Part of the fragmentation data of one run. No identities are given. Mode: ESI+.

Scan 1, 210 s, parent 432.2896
TALL [>30%] at m/z 128.0455	146.0580.
MEDIUM [10-30%] at m/z 123.0292	200.1088	318.1794.
SHORT [<10%] at m/z 74.0286	86.0670	87.0140	98.0313	104.0792	107.0581	109.0736	116.0440	120.0389	124.0137	125.0705	129.0473	139.0874	147.0609	151.0886	155.0839	173.0970	201.1125	211.1159	228.1421	246.1553	249.0952	252.1426	258.1536	288.1685	293.1991	300.1699	333.1630	351.1756	414.2776	430.3096.

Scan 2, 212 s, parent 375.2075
TALL [>30%] at m/z 235.1321	253.1440	281.1404	282.1456	285.1353	300.1599.
MEDIUM [10-30%] at m/z 187.0553	199.0923	223.0946	227.0892	234.0969	236.1369	254.1506	263.1287	267.1244	271.1553	292.2147	299.1524	301.1649.
SHORT [<10%] at m/z 145.0775	157.0783	161.0738	193.0821	195.0972	197.0770	207.0979	211.0945	220.1060	221.1117	223.1305	235.0982	237.1471	239.1268	255.1581	274.2041	286.1393.

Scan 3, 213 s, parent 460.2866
TALL [>30%] at m/z 130.0251	148.0373.
MEDIUM [10-30%] at m/z 84.0141	86.0666	102.0269	136.0372	147.0530	252.1442	256.1405	277.2026.
SHORT [<10%] at m/z 107.0572	109.0735	120.0557	125.0708	131.0292	132.0771	133.0765	135.0933	137.0718	146.0581	148.0741	151.0891	155.0867	156.0435	173.0728	174.0564	185.0777	198.1660	200.1125	234.1339	235.1349	293.1971	295.2140	315.1824	316.1667	458.3020.

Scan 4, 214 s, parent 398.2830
TALL [>30%] at m/z 254.1604	396.2678	398.2822.
MEDIUM [10-30%] at m/z 292.2151	310.2267	378.2649	380.2716.
SHORT [<10%] at m/z 90.0256	107.0582	109.0745	120.0551	125.0711	135.0667	135.0921	138.1039	147.0935	151.0887	170.1333	191.1348	200.1461	205.1509	222.1676	224.1481	242.1591	244.1396	255.1641	264.1825	267.1250	277.2022	293.2143	311.2299	360.2536	362.2569	377.2702	381.2764	395.2833.

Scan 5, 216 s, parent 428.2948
TALL [>30%] at m/z 116.0441	118.0601.
MEDIUM [10-30%] at m/z 70.0331.
SHORT [<10%] at m/z 86.0663	95.0564	97.0731	100.0484	101.0310	105.0431	109.0741	117.0476	119.0623	121.0744	125.0708	133.0753	139.0879	146.0588	147.0927	151.0888	155.0927	156.1166	171.0804	184.0556	200.1110	212.1465	228.1422	254.1586	277.2015	293.1992	295.2126	335.2089	336.2129	382.2472	410.2837	426.2783	428.2940.

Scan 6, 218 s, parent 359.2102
TALL [>30%] at m/z 200.1094.
MEDIUM [10-30%] at m/z 142.0625	144.0417	156.1159	201.1126	237.1483	255.1594	283.1554.
SHORT [<10%] at m/z 86.0666	93.0409	96.0525	123.0542	139.0515	139.0901	143.0630	145.0781	158.0593	159.0942	181.0808	182.0967	183.0978	184.1127	185.1125	195.0983	197.1156	203.0624	209.1141	211.1317	223.1324	225.1122	238.1517	256.1664	265.1441	267.1596	284.1602	285.1728.

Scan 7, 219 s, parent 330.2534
TALL [>30%] at m/z 166.1014	184.1132.
MEDIUM [10-30%] at m/z 182.1346	185.1151	202.1251.
SHORT [<10%] at m/z 79.0224	81.0399	93.0404	95.0567	105.0420	107.0585	109.0744	119.0598	121.0758	122.0730	123.0550	123.0908	125.0708	131.0603	138.1042	139.0879	147.0935	148.0892	149.0725	156.0592	156.1156	167.0862	167.1034	183.1386	186.1169	200.1457	277.0829	277.2035	294.2287	295.2146	312.2416.

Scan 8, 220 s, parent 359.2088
TALL [>30%] at m/z 200.1093.
MEDIUM [10-30%] at m/z 132.0409	142.0623	198.1663	201.1136.
SHORT [<10%] at m/z 69.0370	86.0291	86.0680	93.0386	95.0196	95.0560	96.0526	107.0576	109.0740	128.0808	133.0432	133.0762	135.0567	137.0354	139.0878	144.0417	145.0788	146.0373	147.0926	153.0679	156.1161	159.0944	169.0557	199.1695	202.1146	203.0636	241.0808	259.0938	281.1422	292.2128	357.1744.

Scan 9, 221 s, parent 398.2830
TALL [>30%] at m/z 254.1604	398.2829.
MEDIUM [10-30%] at m/z 112.0489	212.1470	255.1642.
SHORT [<10%] at m/z 70.0330	97.0724	98.0683	99.0521	109.0738	116.0443	125.0702	139.0882	155.0843	168.1178	182.1331	193.1034	196.1505	210.1306	213.1502	214.1265	222.1324	226.1638	228.1424	236.1482	240.1434	240.1805	256.1729	268.1766	284.1731	286.1529	286.1886	293.1988	380.2711	396.2679	396.3002.

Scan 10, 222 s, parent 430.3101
TALL [>30%] at m/z 72.0488	116.0443	118.0602	142.0626	344.2342.
MEDIUM [10-30%] at m/z 109.0745	119.0610	144.0780	274.1629	277.2029	293.2015	295.2145	320.1762	345.2363	428.2686	428.2911	430.3101.
SHORT [<10%] at m/z 70.0318	93.0405	97.0724	107.0568	125.0703	133.0754	146.0571	147.0943	149.1093	151.0887	161.1103	165.1064	210.1318	228.1439	240.1440	258.1568	272.2083	410.2825	427.2595.

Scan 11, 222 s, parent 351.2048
TALL [>30%] at m/z 351.2051.
MEDIUM [10-30%] at m/z 349.1885.
SHORT [<10%] at m/z 81.0394	84.0504	95.0559	105.0425	107.0580	109.0393	109.0737	119.0585	120.0557	121.0750	135.0573	137.0715	143.0632	145.0768	151.0513	153.0676	157.0783	159.0929	169.0771	171.0958	173.1111	183.0988	189.0702	215.0867	216.0936	217.1023	219.1187	243.1184	247.1177	294.2300	331.1788	333.1641	335.2040	349.2409.

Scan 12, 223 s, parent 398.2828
TALL [>30%] at m/z 254.1606	398.2831.
MEDIUM [10-30%] at m/z 255.1637.
SHORT [<10%] at m/z 70.0326	97.0725	112.0488	125.0706	152.1199	154.1001	156.1160	168.1172	170.1329	182.1336	193.1032	196.1141	196.1513	198.1308	210.1315	212.1464	214.1266	224.1478	226.1641	228.1425	236.1487	240.1796	244.1383	256.1735	268.1772	274.1519	284.1727	286.1880	293.1989	327.2304	362.2595	380.2706	396.2676.

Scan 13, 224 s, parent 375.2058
TALL [>30%] at m/z 375.2061.
SHORT [<10%] at m/z 130.0407	139.0881	210.1306	219.0586	228.1429	357.1945	358.2285	359.2318	373.1906.

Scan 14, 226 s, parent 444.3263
TALL [>30%] at m/z 86.0664	132.0772	277.2030.
MEDIUM [10-30%] at m/z 133.0781	295.2140	428.2941.
SHORT [<10%] at m/z 87.0700	93.0405	95.0567	97.0724	107.0583	119.0604	121.0761	123.0922	125.0709	130.0255	135.0923	136.0379	139.0871	145.0772	147.0938	151.0892	155.0847	161.1109	163.0902	165.1055	171.0817	198.1666	249.2048	270.1923	275.1860	278.2053	284.1638	293.1982	426.3147	442.3062.

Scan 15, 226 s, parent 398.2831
TALL [>30%] at m/z 182.1341	396.3022	398.2831.
MEDIUM [10-30%] at m/z 112.0484	183.1376	210.1313	212.1470	228.1431	378.2563.
SHORT [<10%] at m/z 70.0330	84.0505	139.0867	151.0634	154.1368	169.0750	170.1325	184.1456	193.1022	206.1369	208.1517	214.1273	224.1490	242.1597	254.1601	266.1984	268.1766	274.1503	277.2040	293.1991	295.2156	350.2240	360.2799	379.2570	380.2697	395.2838	396.2323.

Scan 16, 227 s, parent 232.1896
TALL [>30%] at m/z 189.1315	232.1898.
MEDIUM [10-30%] at m/z 147.0812.
SHORT [<10%] at m/z 81.0389	83.0183	95.0189	95.0578	101.0340	105.0410	107.0233	109.0737	111.0161	117.0424	119.0601	129.0431	130.0412	131.0589	133.0745	141.0456	145.0779	146.0742	148.0853	149.0715	155.0476	156.9971	157.0782	159.0936	160.0898	161.1096	173.0602	174.1058	175.1169	188.1244	190.1366	202.1411	217.0910.

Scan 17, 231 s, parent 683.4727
TALL [>30%] at m/z 353.2209.
MEDIUM [10-30%] at m/z 351.2050	354.2240.
SHORT [<10%] at m/z 352.2086	355.2271	369.1866.

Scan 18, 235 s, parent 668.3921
TALL [>30%] at m/z 668.3920.
MEDIUM [10-30%] at m/z 650.3812	651.3817.
SHORT [<10%] at m/z 184.0536	211.1173	223.1188	270.0617	275.1886	277.2032	284.0808	293.1983	294.2021	295.2137	323.1719	338.1425	339.1466	340.1490	351.2065	352.2069	356.1518	357.1594	358.1649	367.1969	524.2592	525.2601	579.3058	580.2928	581.2936	582.2999	594.3069	595.3071	597.3199	652.3813	653.3809	665.3694	666.3812.

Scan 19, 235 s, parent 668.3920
TALL [>30%] at m/z 650.3812	668.3918.
MEDIUM [10-30%] at m/z 293.1993	651.3826.
SHORT [<10%] at m/z 184.0544	211.1172	223.1171	270.0635	275.1879	277.2021	284.0786	294.2036	337.1890	338.1424	339.1459	339.2032	340.1486	351.2054	353.2209	356.1513	357.1592	358.1646	367.2063	524.2630	579.3069	580.2916	581.2941	582.2960	594.3079	595.3141	597.3170	652.3815	653.3871	665.3660	665.4050	666.3818.

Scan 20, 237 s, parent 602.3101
TALL [>30%] at m/z 455.2522.
MEDIUM [10-30%] at m/z 170.0791	272.1053	277.2030	352.2206	456.2555.
SHORT [<10%] at m/z 95.0571	115.9907	162.0009	184.0546	209.1363	231.0272	249.2073	273.1111	278.2068	285.1718	293.1982	295.2149	308.1923	309.1768	310.1847	326.2056	334.2105	335.1944	351.2050	353.2184	370.2319	409.2448	425.2968	437.2403	443.3068	457.2535	527.2759	528.2787	584.3026	602.3107.

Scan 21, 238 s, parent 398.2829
TALL [>30%] at m/z 228.1793	254.1599	398.2826.
MEDIUM [10-30%] at m/z 86.0300	98.0315	210.1676	258.1556	396.3037.
SHORT [<10%] at m/z 96.0521	104.0429	107.0588	109.0744	110.0692	113.0698	121.0749	137.0717	141.0555	142.1359	147.0930	149.0726	163.0898	165.1053	170.0602	222.1323	226.1635	229.1826	236.1494	255.1638	256.1761	268.1768	277.2030	293.1996	295.2125	296.1743	314.1845	396.2697.

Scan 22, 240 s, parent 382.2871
TALL [>30%] at m/z 254.1604	382.2872.
MEDIUM [10-30%] at m/z 255.1637.
SHORT [<10%] at m/z 70.0329	226.1639	236.1487	256.1664	277.2033	295.2146.

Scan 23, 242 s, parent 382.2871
TALL [>30%] at m/z 182.1341	382.2872.
MEDIUM [10-30%] at m/z 183.1373	254.1606.
SHORT [<10%] at m/z 70.0331	95.0560	121.0754	139.0880	154.1371	155.0834	184.1129	195.0966	208.1888	230.1229	255.1647	277.2024	295.2146	380.3069.

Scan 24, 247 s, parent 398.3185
TALL [>30%] at m/z 185.0763	398.3189.
MEDIUM [10-30%] at m/z 270.1566.
SHORT [<10%] at m/z 81.0389	86.0311	93.0406	95.0568	102.0638	104.0802	107.0587	109.0736	119.0587	120.0560	129.0458	131.0601	149.0734	165.1057	171.0598	171.0953	183.1179	186.0801	196.1510	197.0776	199.0936	200.1815	211.0936	250.1655	268.1776	271.1605	277.2023	279.1437	281.1772	286.1883	295.2142	351.1725	396.3035.

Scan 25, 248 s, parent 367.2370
TALL [>30%] at m/z 367.2365.
MEDIUM [10-30%] at m/z 324.2794.
SHORT [<10%] at m/z 81.0394	95.0201	95.0570	105.0426	107.0587	109.0727	119.0608	135.0918	147.0199	147.0579	180.1167	198.1300	215.1111	229.0584	247.0721	249.1312	250.1281	265.0982	268.2159	282.2291	283.1083	293.1235	298.1653	306.2669	325.2822	335.2078	349.1881	349.2292	351.1757	365.1900	365.2247.

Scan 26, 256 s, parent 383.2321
TALL [>30%] at m/z 365.2213	383.2325.
MEDIUM [10-30%] at m/z 333.1931	366.2246.
SHORT [<10%] at m/z 195.0815	223.1147	229.0584	243.0620	254.1588	315.1827	334.1969	338.2946	339.2983	367.2296	381.2160.

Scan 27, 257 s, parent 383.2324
TALL [>30%] at m/z 365.2212	383.2321.
MEDIUM [10-30%] at m/z 295.1388	333.1926	338.2954	366.2235.
SHORT [<10%] at m/z 93.0406	109.0718	140.0473	145.0748	195.0799	223.1143	225.0486	229.0589	233.0976	243.0616	251.1113	254.1606	271.0575	296.1427	297.1479	315.1824	320.2815	334.1968	335.2078	339.3002	351.2043	363.2564	367.2280	381.1778	381.2161.

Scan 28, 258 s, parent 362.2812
TALL [>30%] at m/z 107.0581	109.0740	125.0706	135.0927	149.1097	151.0885	155.0841	173.0966	195.1191	277.2028.
MEDIUM [10-30%] at m/z 67.0214	79.0228	81.0385	83.0544	91.0249	93.0410	95.0569	97.0718	99.0523	105.0422	119.0608	121.0745	123.0905	131.0618	133.0770	135.0562	137.0717	145.0782	147.0931	159.0946	161.1114	163.0901	177.1067	179.1220	202.1390	203.1087.

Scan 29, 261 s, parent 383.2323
TALL [>30%] at m/z 223.1132	335.2090	338.2959	365.2217	381.2183	383.2307.
MEDIUM [10-30%] at m/z 195.0804	252.2183	320.2867	333.1914	339.2973	365.2708	367.2518.
SHORT [<10%] at m/z 81.0396	105.0429	107.0572	109.0749	119.0587	121.0777	151.0863	157.0399	224.1170	254.1585	255.1608	279.2303	280.2133	281.2153	282.2285	295.1393	295.2125	296.2255	317.1963	331.1743	336.2088	363.2471	366.2270.

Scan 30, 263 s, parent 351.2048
TALL [>30%] at m/z 351.2048.
MEDIUM [10-30%] at m/z 315.2333	333.2441	349.1866.
SHORT [<10%] at m/z 81.0394	93.0415	95.0576	97.0121	105.0421	107.0585	109.0508	109.0736	119.0587	133.0525	133.0734	135.0926	137.0713	147.0675	147.0960	151.0918	155.0587	160.0766	161.1101	192.1182	215.1343	225.0931	231.0353	240.1571	251.1099	280.2135	294.2319	316.2343	331.1456	331.2224	333.1920	334.2379.

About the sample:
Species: Ramaria gelatonosa var. oregonensis
MS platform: impact HD
Material: mushroom fruiting body tissue
Extract: methanol
Setting: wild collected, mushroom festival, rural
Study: Mount Pisgah Mushrooms 2019 Samples
Accession: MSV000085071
